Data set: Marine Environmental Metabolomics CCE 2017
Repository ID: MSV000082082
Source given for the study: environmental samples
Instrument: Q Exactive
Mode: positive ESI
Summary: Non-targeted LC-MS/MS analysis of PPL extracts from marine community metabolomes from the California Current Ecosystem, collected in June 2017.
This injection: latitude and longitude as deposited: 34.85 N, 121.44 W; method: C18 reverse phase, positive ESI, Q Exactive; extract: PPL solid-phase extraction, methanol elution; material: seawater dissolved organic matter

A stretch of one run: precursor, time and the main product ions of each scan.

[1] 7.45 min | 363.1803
mz,intensity
107.0857,15
109.0648,13
119.0856,15
121.1012,12
123.0805,10
133.1013,11
145.1013,12
157.1012,11
159.1165,10
161.0964,11
174.1278,28
183.1170,10
187.1114,11
225.1276,10
229.1223,10
239.1436,11
253.1587,13
257.1539,20
271.1695,23
281.1534,12
285.1490,17
299.1637,40
303.1591,17
317.1747,36
327.1596,25
345.1701,51
345.2076,17
363.1792,100

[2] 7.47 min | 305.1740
mz,intensity
107.0855,13
121.1011,12
133.1013,11
135.0803,13
145.1009,11
157.1014,18
159.1170,17
161.0962,13
171.1165,18
173.0962,13
173.1325,13
185.1326,16
199.1481,14
201.1274,12
203.1063,11
217.1218,12
217.1590,12
227.1436,17
241.1594,18
245.1537,19
259.1328,12
259.1695,41
269.0930,16
269.1537,17
287.1017,14
287.1288,11
287.1639,49
305.1741,100

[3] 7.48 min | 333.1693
mz,intensity
95.0854,13
107.0856,16
109.1011,9
119.0857,13
121.1013,11
133.1008,17
135.0804,11
145.1012,15
157.1016,12
159.1171,15
171.1161,15
179.0709,20
185.1329,12
199.1482,12
227.1436,12
241.1586,14
245.1537,12
259.1691,12
269.1535,34
273.1477,10
287.1642,36
287.1995,11
297.1485,15
297.1840,10
315.1209,11
315.1583,49
315.1952,26
333.1685,100

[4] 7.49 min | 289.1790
mz,intensity
85.0650,12
95.0856,15
105.0701,11
107.0857,12
119.0855,11
135.0805,12
137.0963,12
145.1011,12
149.0961,21
157.1013,15
159.1170,14
161.0962,12
173.0961,16
185.1324,15
187.1121,12
197.1328,12
201.1273,16
211.1473,16
213.1277,30
225.1644,14
229.1590,18
231.1378,39
243.1377,18
243.1739,21
261.1465,14
271.1340,13
271.1693,100
289.1798,94

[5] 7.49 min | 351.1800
mz,intensity
95.0857,37
97.0649,23
107.0857,31
119.0856,32
121.0649,25
121.1014,25
145.1012,26
149.0962,27
157.1012,30
159.1169,23
171.1171,24
173.1326,26
199.1491,23
217.1229,28
227.1433,27
241.1584,36
245.1534,32
259.1693,63
269.1535,52
273.1491,26
287.1640,86
287.2002,30
305.1743,64
315.1585,56
315.1943,29
333.1694,94
333.2065,31
351.1792,100

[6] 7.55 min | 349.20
mz,intensity
107.0853,23
109.0649,15
109.1014,18
121.1014,15
133.1016,24
145.1013,18
157.1012,19
159.1171,16
161.0964,18
171.1171,19
183.1172,15
197.1331,15
211.1476,15
229.1219,17
243.1382,20
253.0807,34
257.1539,26
266.0708,15
271.1690,16
285.1490,30
285.1846,36
303.1589,38
303.1949,20
313.1436,18
313.1798,32
331.1532,35
331.1905,69
349.2008,100

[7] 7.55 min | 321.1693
mz,intensity
109.0647,19
109.1012,13
119.0854,12
121.1014,16
133.1013,13
145.1014,18
151.0754,15
159.1172,13
171.1170,12
173.1327,16
177.0916,13
179.1069,13
187.1485,13
197.1323,12
201.0909,13
211.1484,14
215.1437,22
229.1590,12
239.1430,14
243.1373,17
257.1538,47
261.1482,13
275.1644,46
285.1485,28
285.1847,13
303.1584,58
303.1945,21
321.1687,100

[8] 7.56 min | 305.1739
mz,intensity
107.0855,12
109.0648,12
119.0859,16
133.1011,13
143.0858,12
157.1016,15
159.1170,23
171.1172,16
177.1276,31
181.0864,28
185.1329,12
199.1121,13
199.1485,14
201.1271,14
203.1069,12
205.1219,14
227.1433,16
229.1225,13
231.1386,11
241.1587,22
245.1168,13
245.1537,24
259.1694,49
269.1531,15
287.1279,12
287.1639,55
287.2001,11
305.1743,100

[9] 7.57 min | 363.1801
mz,intensity
95.0857,15
107.0855,17
121.1013,14
123.0805,12
133.1015,12
145.1011,15
157.1013,14
171.1163,18
173.1325,12
187.1121,12
197.1319,18
211.1491,14
229.1225,14
239.1437,12
243.1375,13
257.1530,18
271.1691,23
281.1548,19
285.1478,12
299.1638,34
303.1587,12
317.1746,35
327.1592,23
327.1963,15
345.1696,49
345.2073,15
346.1727,17
363.1792,100

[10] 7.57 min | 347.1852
mz,intensity
95.0855,8
107.0856,12
119.0858,9
121.1013,10
131.0858,10
133.1012,10
145.1014,9
157.1015,10
159.1170,10
171.1168,12
173.0963,9
211.1486,9
213.1638,8
227.1068,8
227.1440,9
255.1384,11
255.1741,15
269.1529,9
273.1849,14
283.1335,9
283.1691,27
287.1642,12
301.1427,10
301.1796,27
311.1638,16
329.1380,12
329.1749,37
347.1843,100

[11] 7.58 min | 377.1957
mz,intensity
93.0700,15
95.0856,14
107.0853,8
109.1012,8
121.1014,8
133.1012,15
147.1166,15
159.1168,8
171.1168,17
173.1325,8
197.1323,14
225.1647,15
243.1383,9
253.1587,8
257.1544,12
271.1688,18
285.1487,13
285.1849,23
295.1693,20
313.1461,9
313.1794,41
317.1746,14
331.1540,15
331.1910,31
341.1756,33
359.1483,18
359.1852,54
377.1944,100

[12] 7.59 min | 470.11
mz,intensity
85.0182,2
97.0126,2
102.0352,1
105.0701,2
113.0598,2
129.0668,2
131.0857,2
135.0629,2
180.1636,2
185.1346,2
211.1131,2
301.1749,2
330.1740,2
371.2220,2
382.4019,2
429.1891,9
434.1347,100
435.1968,4
453.2472,2
470.1109,43
